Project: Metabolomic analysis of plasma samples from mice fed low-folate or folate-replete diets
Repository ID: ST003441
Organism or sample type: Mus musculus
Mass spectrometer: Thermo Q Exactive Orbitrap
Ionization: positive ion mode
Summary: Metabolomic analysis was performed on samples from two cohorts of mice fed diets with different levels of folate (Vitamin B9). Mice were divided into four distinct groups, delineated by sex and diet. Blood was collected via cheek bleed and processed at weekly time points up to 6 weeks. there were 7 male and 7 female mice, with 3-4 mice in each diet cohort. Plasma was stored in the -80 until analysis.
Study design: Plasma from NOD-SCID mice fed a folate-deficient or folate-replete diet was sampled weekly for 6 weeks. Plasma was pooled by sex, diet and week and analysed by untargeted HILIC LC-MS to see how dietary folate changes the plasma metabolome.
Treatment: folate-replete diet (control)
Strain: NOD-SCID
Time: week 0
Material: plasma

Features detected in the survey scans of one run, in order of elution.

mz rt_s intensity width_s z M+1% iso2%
421.317 108 4.7e5 15 - - -
785.647 108 4.5e5 18 - - -
119.086 108 4.4e5 33 - - -
326.269 108 4.1e5 8 - - -
296.250 108 3.6e5 8 - - -
211.169 108 3.2e5 29 - - -
242.211 109 9.0e5 20 - - -
524.413 109 7.2e5 18 - - -
306.206 109 7.0e5 23 - - -
253.216 109 4.9e5 17 - - -
284.222 109 4.9e5 16 - - -
189.149 109 4.8e5 11 - - -
293.230 109 3.7e5 22 - - -
166.063 109 3.5e5 29 - - -
400.342 110 9.2e5 21 - - -
330.228 110 7.2e5 9 - - -
322.201 110 6.2e5 24 - - -
280.235 110 6.2e5 23 - - -
97.101 110 6.1e5 9 - - -
256.227 110 5.7e5 11 - - -
282.243 110 5.6e5 17 - - -
137.096 110 5.2e5 33 - - -
80.049 110 5.1e5 17 - - -
228.232 110 5.1e5 18 - - -
192.138 110 4.1e5 15 - - -
321.217 110 4.1e5 16 - - -
87.285 110 3.4e5 29 - - -
524.057 110 2.9e5 7 - - -
424.342 111 9.0e5 8 - - -
502.328 111 7.9e5 11 - - -
95.085 111 6.1e5 31 - - -
293.211 111 6.0e5 16 - - -
313.257 111 5.8e5 24 - - -
329.252 111 5.7e5 18 - - -
350.246 111 5.0e5 20 - - -
572.370 111 4.9e5 13 - - -
249.185 111 4.6e5 20 - - -
207.175 111 4.4e5 26 - - -
163.075 111 4.0e5 15 - - -
470.347 111 3.8e5 13 - - -
71.072 111 3.8e5 22 - - -
141.091 111 2.2e5 9 - - -
496.050 112 6.0e5 21 - - -
520.288 112 5.6e5 14 - - -
193.122 112 5.4e5 11 - - -
266.212 112 5.3e5 18 - - -
520.028 112 5.1e5 21 - - -
275.200 112 5.1e5 22 - - -
104.105 112 4.8e5 22 - - -
156.102 112 4.5e5 17 - - -
172.170 112 4.2e5 9 - - -
291.195 112 4.1e5 21 - - -
313.238 112 3.2e5 15 - - -
298.246 112 2.9e5 9 - - -
313.248 114 8.9e5 13 - - -
235.206 114 7.3e5 21 - - -
426.357 114 6.8e5 16 - - -
149.133 114 5.5e5 21 - - -
263.164 114 4.4e5 14 - - -
87.044 114 3.8e5 10 - - -
316.212 115 9.0e5 9 - - -
224.201 115 8.2e5 17 - - -
214.180 115 8.0e5 8 - - -
240.232 115 6.9e5 20 - - -
290.211 115 6.7e5 24 - - -
553.406 115 6.3e5 20 - - -
203.139 115 5.5e5 7 - - -
327.264 115 4.8e5 14 - - -
483.364 115 4.6e5 22 - - -
296.222 115 4.0e5 14 - - -
358.259 115 3.9e5 20 - - -
196.170 115 3.6e5 23 - - -
211.133 115 3.3e5 9 - - -
280.228 115 3.1e5 17 - - -
183.138 115 2.9e5 11 - - -
115.075 115 2.7e5 10 - - -
360.238 116 7.4e5 24 - - -
200.165 116 6.6e5 12 - - -
286.238 116 5.9e5 13 - - -
124.083 116 5.9e5 21 - - -
113.060 116 5.5e5 8 - - -
540.366 116 4.8e5 18 - - -
221.154 116 4.7e5 17 - - -
323.058 116 4.7e5 13 - - -
251.128 116 4.1e5 6 - - -
270.079 116 3.9e5 7 - - -
590.321 116 3.8e5 17 - - -
101.096 116 3.5e5 10 - - -
140.011 116 2.9e5 17 - - -
324.217 117 9.0e5 20 - - -
163.133 117 6.0e5 13 - - -
235.133 117 5.6e5 12 - - -
503.297 117 4.3e5 25 - - -
140.107 117 4.2e5 18 - - -
135.080 117 4.0e5 18 - - -
223.169 117 4.0e5 17 - - -
104.107 117 4.0e5 25 - - -
510.392 117 2.6e5 11 - - -
226.144 118 9.0e5 12 - - -
83.060 118 9.0e5 192 - - -
480.309 118 8.3e5 25 - - -
299.233 118 8.0e5 12 - - -
455.296 118 7.9e5 20 - - -
123.117 118 7.9e5 12 - - -
169.122 118 6.7e5 10 - - -
496.639 118 5.0e5 20 - - -
328.212 118 3.7e5 16 - - -
506.364 118 3.5e5 14 - - -
500.353 118 2.7e5 10 - - -
520.373 119 5.9e5 9 - - -
225.112 119 5.5e5 9 - - -
251.200 119 5.4e5 24 - - -
169.134 119 5.2e5 9 - - -
195.138 119 4.5e5 23 - - -
181.086 119 4.4e5 13 - - -
250.217 119 4.4e5 16 - - -
340.085 119 4.1e5 8 - - -
258.206 119 3.9e5 6 - - -
398.326 119 3.5e5 9 - - -
187.133 119 3.1e5 12 - - -
99.080 119 2.7e5 15 - - -
370.295 120 7.8e5 15 - - -
496.626 120 5.2e5 17 - - -
815.695 120 4.6e5 37 - - -
401.264 120 3.7e5 16 - - -
520.647 120 3.5e5 10 - - -
504.339 120 3.5e5 10 - - -
298.201 120 2.7e5 8 - - -
288.196 120 2.2e5 10 - - -
346.258 122 8.6e5 18 - - -
476.306 122 7.2e5 9 - - -
300.217 122 6.4e5 10 - - -
216.196 122 6.0e5 13 - - -
508.376 122 6.0e5 21 - - -
124.112 122 5.9e5 14 - - -
255.065 122 5.6e5 9 - - -
340.212 122 5.1e5 21 - - -
368.279 122 4.3e5 20 - - -
285.217 122 4.2e5 8 - - -
323.233 122 3.1e5 18 - - -
238.216 122 2.1e5 5 - - -
348.274 123 8.6e5 14 - - -
343.295 123 7.6e5 13 - - -
179.128 123 7.4e5 6 - - -
282.206 123 6.9e5 12 - - -
155.118 123 6.7e5 7 - - -
480.345 123 5.4e5 24 - - -
344.279 123 5.0e5 6 - - -
212.128 123 4.7e5 6 - - -
304.248 123 4.1e5 15 - - -
110.096 123 3.6e5 7 - - -
258.110 123 2.9e5 8 - - -
362.253 124 5.8e5 8 - - -
166.144 124 4.0e5 6 - - -
566.322 124 3.7e5 32 - - -
200.128 124 3.5e5 8 - - -
183.102 124 2.7e5 24 - - -
208.170 125 8.8e5 8 - - -
163.148 125 7.2e5 7 - - -
135.095 125 7.1e5 8 - - -
181.159 125 7.0e5 8 - - -
301.285 125 6.6e5 10 - - -
372.310 125 5.9e5 29 - - -
410.181 125 4.8e5 8 - - -
288.180 125 4.2e5 14 - - -
89.729 125 4.0e5 7 - - -
213.148 125 4.0e5 7 - - -
787.663 125 3.3e5 43 - - -
245.175 125 3.0e5 5 - - -
173.133 125 2.7e5 6 - - -
253.155 126 5.1e5 6 - - -
586.274 126 4.3e5 13 - - -
209.154 126 3.7e5 5 - - -
211.144 126 3.3e5 10 - - -
318.191 126 3.0e5 15 - - -
91.075 127 8.5e5 9 - - -
107.070 127 5.9e5 12 - - -
286.201 127 5.3e5 12 - - -
157.084 127 4.8e5 5 - - -
188.165 127 4.2e5 9 - - -
356.206 127 3.9e5 14 - - -
224.165 127 3.7e5 12 - - -
299.138 127 3.6e5 7 - - -
268.191 127 3.4e5 16 - - -
513.338 127 3.2e5 15 - - -
281.149 127 3.1e5 7 - - -
311.222 128 6.2e5 7 - - -
593.333 128 5.6e5 8 - - -
498.288 128 5.1e5 9 - - -
277.181 128 3.9e5 8 - - -
175.148 128 2.3e5 12 - - -
480.278 130 5.7e5 12 - - -
141.102 130 5.7e5 9 - - -
316.212 130 5.0e5 8 - - -
123.080 130 3.8e5 39 - - -
194.154 130 3.2e5 6 - - -
316.248 130 2.4e5 6 - - -
297.144 131 9.0e5 8 - - -
314.232 131 8.9e5 10 - - -
380.255 131 8.6e5 10 - - -
